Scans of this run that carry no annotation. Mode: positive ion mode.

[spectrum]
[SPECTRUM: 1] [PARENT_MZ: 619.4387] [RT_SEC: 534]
477.9956 / 3
540.0072 / 5
617.4467 / 4
619.4420 / 100

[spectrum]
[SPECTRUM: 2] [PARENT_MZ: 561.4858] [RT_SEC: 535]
559.3826 / 3
561.4857 / 100

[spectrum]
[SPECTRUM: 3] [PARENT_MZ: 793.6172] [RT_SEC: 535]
565.4058 / 31
566.4094 / 10
567.4113 / 4
640.8300 / 2
790.6158 / 2
793.6190 / 100

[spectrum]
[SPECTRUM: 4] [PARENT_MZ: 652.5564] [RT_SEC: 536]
239.0918 / 4
649.4471 / 27
649.5363 / 13
650.4558 / 15
650.5475 / 4
652.5570 / 100

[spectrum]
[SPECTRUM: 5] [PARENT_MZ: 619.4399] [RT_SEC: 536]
540.0044 / 12
617.4370 / 8
619.4399 / 100

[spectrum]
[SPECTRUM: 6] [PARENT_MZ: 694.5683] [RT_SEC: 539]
465.3553 / 10
466.3610 / 2
467.3628 / 1
691.4548 / 3
691.5800 / 6
692.5800 / 3
694.5674 / 100

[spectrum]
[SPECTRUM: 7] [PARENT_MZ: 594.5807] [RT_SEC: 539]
267.1199 / 5
281.0540 / 7
299.0610 / 19
335.1826 / 5
352.3577 / 100
353.3601 / 22
355.0702 / 6
591.4260 / 6
592.3919 / 7

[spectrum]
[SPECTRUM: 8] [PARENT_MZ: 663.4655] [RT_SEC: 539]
660.5272 / 7
661.3480 / 5
661.5328 / 13
663.4638 / 100

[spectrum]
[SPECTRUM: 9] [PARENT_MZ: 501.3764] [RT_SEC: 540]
181.0847 / 7
235.1328 / 5
501.3756 / 100

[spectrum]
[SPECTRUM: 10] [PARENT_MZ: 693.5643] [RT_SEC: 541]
465.3528 / 5
466.3546 / 1
690.5756 / 2
691.4489 / 1
691.5768 / 2
693.5651 / 100

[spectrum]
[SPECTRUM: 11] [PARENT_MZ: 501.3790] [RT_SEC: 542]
181.0792 / 4
501.3749 / 100

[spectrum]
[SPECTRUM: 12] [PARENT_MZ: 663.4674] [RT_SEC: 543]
661.4463 / 4
661.5325 / 31
663.4654 / 100

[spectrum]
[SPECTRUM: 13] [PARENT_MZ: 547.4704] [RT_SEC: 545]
545.4049 / 100
547.4711 / 11

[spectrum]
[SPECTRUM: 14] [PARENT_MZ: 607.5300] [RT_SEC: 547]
195.0606 / 1
338.3422 / 2
605.4261 / 27
607.5303 / 100

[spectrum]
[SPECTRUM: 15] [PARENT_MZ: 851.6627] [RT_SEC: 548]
623.4525 / 19
624.4551 / 7
625.4525 / 2
851.6611 / 100

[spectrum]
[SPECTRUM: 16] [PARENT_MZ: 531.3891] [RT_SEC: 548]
529.3799 / 2
531.3863 / 100

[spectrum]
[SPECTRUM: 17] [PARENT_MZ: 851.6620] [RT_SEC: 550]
609.4323 / 2
623.4517 / 22
624.4542 / 10
625.4679 / 3
850.1215 / 1
851.6624 / 100

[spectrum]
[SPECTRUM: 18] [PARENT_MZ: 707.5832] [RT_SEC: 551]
195.0994 / 5
197.0800 / 6
295.1454 / 6
409.1933 / 5
422.3319 / 5
479.3745 / 34
480.3801 / 14
704.5920 / 33
705.5737 / 14
707.5815 / 100

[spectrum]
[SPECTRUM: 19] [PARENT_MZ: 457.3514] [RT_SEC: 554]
457.3515 / 100
457.4034 / 6

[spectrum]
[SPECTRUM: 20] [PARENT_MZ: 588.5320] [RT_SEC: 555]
338.3423 / 19
588.5381 / 100

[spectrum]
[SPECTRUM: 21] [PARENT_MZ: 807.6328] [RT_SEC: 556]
579.4244 / 35
580.4335 / 15
805.0854 / 4
807.6312 / 100

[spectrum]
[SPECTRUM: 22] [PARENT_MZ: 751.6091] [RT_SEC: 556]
751.5104 / 11
751.6087 / 100

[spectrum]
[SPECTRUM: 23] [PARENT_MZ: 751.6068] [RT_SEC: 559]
749.4955 / 5
751.6071 / 100

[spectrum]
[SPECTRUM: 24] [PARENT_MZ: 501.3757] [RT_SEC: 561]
501.3745 / 100

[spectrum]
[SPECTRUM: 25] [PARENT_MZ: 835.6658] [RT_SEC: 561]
241.2193 / 1
833.5942 / 1
833.6381 / 1
833.6931 / 1
835.6643 / 100

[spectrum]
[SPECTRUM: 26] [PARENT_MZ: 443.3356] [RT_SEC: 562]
197.0793 / 3
443.3343 / 100

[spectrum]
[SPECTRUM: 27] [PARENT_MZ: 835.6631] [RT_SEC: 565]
835.6684 / 100

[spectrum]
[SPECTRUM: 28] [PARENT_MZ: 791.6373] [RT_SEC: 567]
791.6362 / 100

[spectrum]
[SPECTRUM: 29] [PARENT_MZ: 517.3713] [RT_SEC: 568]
517.3698 / 100

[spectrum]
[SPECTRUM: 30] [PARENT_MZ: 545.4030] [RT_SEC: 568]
545.4000 / 100

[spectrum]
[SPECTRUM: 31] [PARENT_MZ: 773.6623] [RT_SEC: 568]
477.3835 / 4
770.6519 / 3
773.6627 / 100

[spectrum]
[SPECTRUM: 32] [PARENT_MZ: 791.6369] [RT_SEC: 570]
790.6058 / 1
791.6367 / 100

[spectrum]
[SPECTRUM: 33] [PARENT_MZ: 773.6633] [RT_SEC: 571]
197.0794 / 1
211.0926 / 1
457.2456 / 1
477.3842 / 2
559.4603 / 3
560.4656 / 1
770.6476 / 2
771.6159 / 2
771.7006 / 1
773.6616 / 100

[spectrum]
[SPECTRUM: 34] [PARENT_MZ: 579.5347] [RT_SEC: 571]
147.1160 / 34
149.1317 / 21
151.1116 / 19
161.1307 / 21
175.1473 / 29
245.2258 / 62
246.2312 / 22
263.2382 / 100
576.4180 / 39
577.4129 / 24

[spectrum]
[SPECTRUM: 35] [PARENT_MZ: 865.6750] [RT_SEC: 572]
295.1902 / 1
623.4301 / 1
637.4090 / 1
637.4638 / 20
638.4641 / 6
639.4709 / 2
640.4777 / 1
865.6737 / 100

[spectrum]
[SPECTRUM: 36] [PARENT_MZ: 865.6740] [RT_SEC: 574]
623.4500 / 1
637.4636 / 17
638.4729 / 6
639.4724 / 1
863.6367 / 2
865.6745 / 100

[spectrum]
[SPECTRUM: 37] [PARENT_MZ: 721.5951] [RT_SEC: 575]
251.1264 / 5
493.3857 / 35
494.3885 / 12
718.6035 / 7
719.5840 / 4
721.5944 / 100

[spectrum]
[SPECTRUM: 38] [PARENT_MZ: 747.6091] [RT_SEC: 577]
495.4802 / 1
744.6528 / 1
745.6174 / 1
747.6097 / 100

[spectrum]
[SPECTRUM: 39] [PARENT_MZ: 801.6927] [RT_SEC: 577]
305.2456 / 2
383.1982 / 2
519.4380 / 28
520.4385 / 10
521.4402 / 2
587.4979 / 18
588.5065 / 6
799.6752 / 3
801.6932 / 100

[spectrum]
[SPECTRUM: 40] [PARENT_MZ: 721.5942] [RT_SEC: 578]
381.1874 / 3
436.3425 / 3
493.3856 / 6
718.6080 / 7
721.5926 / 100

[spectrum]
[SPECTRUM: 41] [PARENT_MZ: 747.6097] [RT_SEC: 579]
744.6448 / 1
745.6292 / 3
747.6097 / 100

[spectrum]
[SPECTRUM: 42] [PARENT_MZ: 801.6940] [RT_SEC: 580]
305.2448 / 3
519.4397 / 19
520.4472 / 6
587.5051 / 10
588.4982 / 6
799.5785 / 3
799.6872 / 4
801.6923 / 100

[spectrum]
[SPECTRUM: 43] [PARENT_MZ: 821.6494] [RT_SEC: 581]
579.4194 / 2
580.4376 / 1
593.4382 / 28
594.4391 / 9
595.4554 / 2
821.6462 / 100

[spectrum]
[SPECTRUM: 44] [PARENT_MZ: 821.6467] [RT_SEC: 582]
593.4397 / 31
594.4464 / 9
595.4462 / 5
821.6474 / 100

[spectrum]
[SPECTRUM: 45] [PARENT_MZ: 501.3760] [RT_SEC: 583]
235.1293 / 5
237.1102 / 6
501.3784 / 100

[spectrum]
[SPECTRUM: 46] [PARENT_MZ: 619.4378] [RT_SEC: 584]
477.9871 / 4
540.0065 / 10
619.4414 / 100

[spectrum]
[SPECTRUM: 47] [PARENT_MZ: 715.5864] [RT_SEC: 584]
393.2986 / 21
394.3016 / 8
487.3864 / 6
489.3907 / 6
533.4574 / 7
713.3510 / 5
715.5906 / 100

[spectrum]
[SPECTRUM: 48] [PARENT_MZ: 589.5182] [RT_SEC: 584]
265.2136 / 1
347.2945 / 5
348.2966 / 1
361.3110 / 9
362.3106 / 3
587.3926 / 1
589.5183 / 100

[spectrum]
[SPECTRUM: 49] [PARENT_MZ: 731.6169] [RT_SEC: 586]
731.6185 / 100

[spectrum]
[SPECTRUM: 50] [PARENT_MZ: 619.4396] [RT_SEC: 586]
477.9867 / 3
540.0040 / 6
617.4312 / 3
619.4399 / 100

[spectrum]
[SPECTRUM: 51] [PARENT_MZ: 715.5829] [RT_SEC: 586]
393.3004 / 8
421.3239 / 5
487.3782 / 24
488.3810 / 9
489.3910 / 12
505.4270 / 12
531.4443 / 5
533.4568 / 12
534.4600 / 4
715.5839 / 100

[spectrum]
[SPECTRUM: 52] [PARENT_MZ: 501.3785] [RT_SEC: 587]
195.1012 / 4
237.1083 / 5
501.3772 / 100

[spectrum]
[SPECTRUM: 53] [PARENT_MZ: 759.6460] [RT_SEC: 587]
223.0947 / 4
477.3962 / 4
491.4035 / 6
757.6308 / 5
759.6505 / 100

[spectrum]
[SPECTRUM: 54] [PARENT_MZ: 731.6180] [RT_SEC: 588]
195.0967 / 3
363.2098 / 3
729.5721 / 3
731.6157 / 100

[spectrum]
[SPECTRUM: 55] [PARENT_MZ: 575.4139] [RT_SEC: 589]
237.1054 / 2
573.2995 / 3
573.3505 / 3
573.4131 / 5
575.4133 / 100

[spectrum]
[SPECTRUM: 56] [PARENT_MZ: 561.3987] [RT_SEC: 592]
559.3856 / 12
561.3950 / 100

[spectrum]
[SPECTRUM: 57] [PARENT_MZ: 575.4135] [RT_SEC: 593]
573.3828 / 3
575.4119 / 100

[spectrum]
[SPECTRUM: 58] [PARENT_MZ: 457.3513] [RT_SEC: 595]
181.0834 / 5
457.3518 / 100

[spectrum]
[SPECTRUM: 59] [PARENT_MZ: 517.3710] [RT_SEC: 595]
277.1853 / 3
515.3621 / 5
517.3731 / 100

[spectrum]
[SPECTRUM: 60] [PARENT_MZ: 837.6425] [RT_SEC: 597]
333.1667 / 1
583.4622 / 1
837.6449 / 100

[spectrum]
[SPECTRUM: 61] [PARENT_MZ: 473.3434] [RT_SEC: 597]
471.3272 / 7
471.3802 / 4
473.3472 / 100

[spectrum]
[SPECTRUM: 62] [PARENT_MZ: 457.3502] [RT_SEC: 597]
195.0992 / 4
235.1325 / 5
457.3506 / 100

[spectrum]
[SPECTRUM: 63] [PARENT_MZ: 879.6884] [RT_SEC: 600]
637.4655 / 1
651.4802 / 19
652.4876 / 7
877.6617 / 1
879.6896 / 100

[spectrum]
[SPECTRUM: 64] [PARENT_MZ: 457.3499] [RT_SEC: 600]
457.2455 / 5
457.3509 / 100

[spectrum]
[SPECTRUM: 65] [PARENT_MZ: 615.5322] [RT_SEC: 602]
237.1114 / 2
311.1445 / 2
325.1631 / 2
345.2759 / 12
346.2833 / 3
573.4788 / 2
615.5313 / 100

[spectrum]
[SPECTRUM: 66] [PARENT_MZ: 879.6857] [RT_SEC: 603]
637.4560 / 4
651.4818 / 22
652.4903 / 7
877.6810 / 4
879.6873 / 100

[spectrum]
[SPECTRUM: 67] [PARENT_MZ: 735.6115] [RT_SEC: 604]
493.3807 / 4
507.4020 / 46
508.4059 / 16
732.6173 / 15
733.5989 / 9
735.6118 / 100

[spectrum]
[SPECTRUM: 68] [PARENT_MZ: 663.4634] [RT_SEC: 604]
367.1689 / 4
661.4094 / 7
661.5709 / 31
663.4663 / 100

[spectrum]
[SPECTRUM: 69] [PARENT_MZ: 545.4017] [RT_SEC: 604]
195.0916 / 4
543.3207 / 4
543.3974 / 4
545.4010 / 100

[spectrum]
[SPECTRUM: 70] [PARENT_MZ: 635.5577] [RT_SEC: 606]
329.1565 / 4
392.3876 / 8
633.4561 / 73
635.5598 / 100

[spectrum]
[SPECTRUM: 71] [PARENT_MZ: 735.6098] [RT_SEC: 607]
193.0866 / 4
223.0936 / 6
309.1298 / 5
423.1989 / 5
507.4073 / 18
508.4012 / 5
732.6156 / 28
733.6178 / 11
735.6105 / 100

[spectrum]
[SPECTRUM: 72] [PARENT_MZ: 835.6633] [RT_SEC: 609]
593.4385 / 2
607.4556 / 20
608.4570 / 8
609.4589 / 2
835.6627 / 100

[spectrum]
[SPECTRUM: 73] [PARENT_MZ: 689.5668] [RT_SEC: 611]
421.3288 / 6
461.3562 / 14
462.3595 / 7
463.3693 / 4
637.5225 / 7
687.5915 / 4
689.5661 / 100

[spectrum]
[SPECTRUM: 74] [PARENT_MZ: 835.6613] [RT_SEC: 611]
607.4597 / 22
608.4505 / 4
609.4753 / 4
835.6616 / 100

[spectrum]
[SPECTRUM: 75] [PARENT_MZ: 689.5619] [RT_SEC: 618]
461.3589 / 14
463.3648 / 6
647.5259 / 5
689.5677 / 100

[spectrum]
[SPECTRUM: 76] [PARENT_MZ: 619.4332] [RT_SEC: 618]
193.0804 / 4
269.1362 / 4
455.9913 / 4
477.9902 / 4
540.0026 / 6
619.4371 / 100

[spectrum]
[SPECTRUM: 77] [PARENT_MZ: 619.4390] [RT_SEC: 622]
329.1589 / 3
394.4051 / 42
395.4104 / 4
412.2841 / 4
475.9890 / 3
540.0096 / 7
617.3815 / 5
619.4380 / 100

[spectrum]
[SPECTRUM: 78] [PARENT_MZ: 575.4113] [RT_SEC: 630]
573.3915 / 4
575.4122 / 100

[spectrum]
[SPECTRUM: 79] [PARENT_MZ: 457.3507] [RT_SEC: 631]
455.3402 / 6
457.3492 / 100

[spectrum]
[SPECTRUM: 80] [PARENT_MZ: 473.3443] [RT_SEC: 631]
471.3277 / 5
473.3444 / 100

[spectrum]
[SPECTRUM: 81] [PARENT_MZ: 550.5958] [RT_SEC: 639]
298.3458 / 5
550.5936 / 100

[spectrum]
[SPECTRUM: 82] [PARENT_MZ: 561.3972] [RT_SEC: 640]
559.3719 / 11
561.3986 / 100

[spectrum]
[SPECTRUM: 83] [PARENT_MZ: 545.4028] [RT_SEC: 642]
545.4013 / 100

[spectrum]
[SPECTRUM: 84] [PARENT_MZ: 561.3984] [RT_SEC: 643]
559.3853 / 15
561.3958 / 100

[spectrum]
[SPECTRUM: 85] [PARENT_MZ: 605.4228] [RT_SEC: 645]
295.1549 / 5
603.4069 / 10
605.4239 / 100

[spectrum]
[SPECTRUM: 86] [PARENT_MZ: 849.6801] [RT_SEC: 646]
621.4739 / 24
622.4730 / 4
849.6771 / 100

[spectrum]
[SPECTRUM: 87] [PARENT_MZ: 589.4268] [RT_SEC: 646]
329.1536 / 5
587.3014 / 4
587.4086 / 5
589.4290 / 100

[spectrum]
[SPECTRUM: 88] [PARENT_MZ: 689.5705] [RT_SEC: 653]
197.0769 / 2
477.3935 / 6
625.5028 / 2
689.5697 / 100

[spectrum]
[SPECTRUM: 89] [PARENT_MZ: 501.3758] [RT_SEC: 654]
183.0645 / 4
193.0830 / 4
197.0756 / 5
295.1519 / 5
367.1741 / 4
501.3759 / 100

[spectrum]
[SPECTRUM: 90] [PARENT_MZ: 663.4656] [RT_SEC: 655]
329.1578 / 5
661.4374 / 7
663.4645 / 100

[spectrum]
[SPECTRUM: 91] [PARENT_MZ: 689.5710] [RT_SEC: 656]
381.1913 / 1
385.1848 / 1
477.3942 / 6
478.4037 / 2
625.5279 / 1
687.5640 / 1
689.5703 / 100

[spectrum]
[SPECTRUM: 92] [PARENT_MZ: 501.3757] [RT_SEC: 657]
181.0845 / 4
235.1236 / 5
368.1748 / 4
499.3723 / 4
501.3760 / 100

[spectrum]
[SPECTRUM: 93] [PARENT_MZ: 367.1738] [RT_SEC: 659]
153.0510 / 54
179.0701 / 64
183.0625 / 62
191.0669 / 53
237.1123 / 100
284.2911 / 63
307.1541 / 56
367.1712 / 66

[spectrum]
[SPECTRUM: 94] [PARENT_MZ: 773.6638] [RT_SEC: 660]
181.0864 / 2
195.0984 / 2
197.0800 / 2
223.0935 / 2
255.1289 / 2
491.4084 / 5
503.4067 / 2
770.6241 / 2
771.6593 / 12
773.6663 / 100

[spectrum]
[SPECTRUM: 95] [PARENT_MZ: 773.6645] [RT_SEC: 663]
181.0824 / 2
237.1098 / 2
253.1385 / 2
491.4018 / 3
517.4274 / 3
559.4711 / 2
703.5837 / 2
771.5887 / 2
771.6533 / 15
773.6642 / 100

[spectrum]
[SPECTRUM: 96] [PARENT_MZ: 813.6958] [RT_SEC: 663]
195.0995 / 1
211.0932 / 1
345.2703 / 2
477.3909 / 4
491.4085 / 9
492.4101 / 3
519.4335 / 2
599.5051 / 6
600.5047 / 2
813.6936 / 100

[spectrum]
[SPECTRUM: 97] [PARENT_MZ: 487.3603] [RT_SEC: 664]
181.0825 / 5
197.0779 / 5
267.1223 / 5
293.1785 / 4
297.1316 / 6
485.3142 / 6
487.3600 / 100

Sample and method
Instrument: maXis
Preparation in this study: Chemically synthesized acyl ester mixtures; LC-MS/MS on Bruker maXis HD Q-ToF, Kinetex polar C18 column, water/acetonitrile with 0.1% formic acid gradient, positive mode.
Material: synthetic acyl ester mixture with fatty acid C14:0
Method: LC-MS/MS, maXis Q-ToF, positive mode
Run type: standard
Data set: Synthetic mixtures of acyl esters
Repository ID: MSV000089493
